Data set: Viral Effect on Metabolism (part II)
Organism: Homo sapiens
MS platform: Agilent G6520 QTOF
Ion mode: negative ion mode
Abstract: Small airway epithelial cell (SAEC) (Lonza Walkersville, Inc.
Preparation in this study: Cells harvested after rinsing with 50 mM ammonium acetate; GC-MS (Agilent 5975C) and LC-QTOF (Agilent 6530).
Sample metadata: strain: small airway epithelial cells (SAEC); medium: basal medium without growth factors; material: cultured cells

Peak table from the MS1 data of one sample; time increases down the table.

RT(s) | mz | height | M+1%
696 | 275.101 | 1.4e3 | -
696 | 145.059 | 1.4e3 | -
696 | 232.922 | 1.2e3 | -
696 | 347.215 | 1.2e3 | -
697 | 365.247 | 1.4e3 | -
697 | 269.044 | 1.3e3 | -
697 | 201.063 | 1.2e3 | -
698 | 368.915 | 1.7e3 | -
698 | 330.980 | 1.7e3 | -
698 | 609.353 | 1.5e3 | -
698 | 239.091 | 1.3e3 | -
698 | 502.251 | 1.3e3 | -
698 | 388.973 | 1.1e3 | -
699 | 254.958 | 2.5e3 | -
699 | 326.901 | 1.3e3 | -
700 | 267.036 | 1.4e3 | -
700 | 376.961 | 1.3e3 | -
700 | 384.887 | 1.1e3 | -
701 | 286.916 | 2.5e3 | -
701 | 494.299 | 2.0e3 | -
701 | 339.039 | 1.5e3 | -
702 | 432.819 | 1.6e3 | -
702 | 599.373 | 1.4e3 | -
702 | 323.199 | 1.2e3 | -
702 | 494.961 | 1.2e3 | -
704 | 263.063 | 2.6e3 | -
704 | 488.277 | 1.5e3 | -
704 | 503.275 | 1.3e3 | -
704 | 380.984 | 1.2e3 | -
705 | 273.022 | 1.5e3 | -
705 | 165.024 | 1.3e3 | -
705 | 583.350 | 1.2e3 | -
706 | 460.298 | 1.2e3 | -
706 | 462.270 | 1.1e3 | -
707 | 366.844 | 1.5e3 | -
707 | 262.074 | 1.3e3 | -
707 | 326.901 | 1.1e3 | -
708 | 417.268 | 1.7e3 | -
708 | 192.064 | 1.6e3 | -
709 | 220.942 | 2.7e3 | -
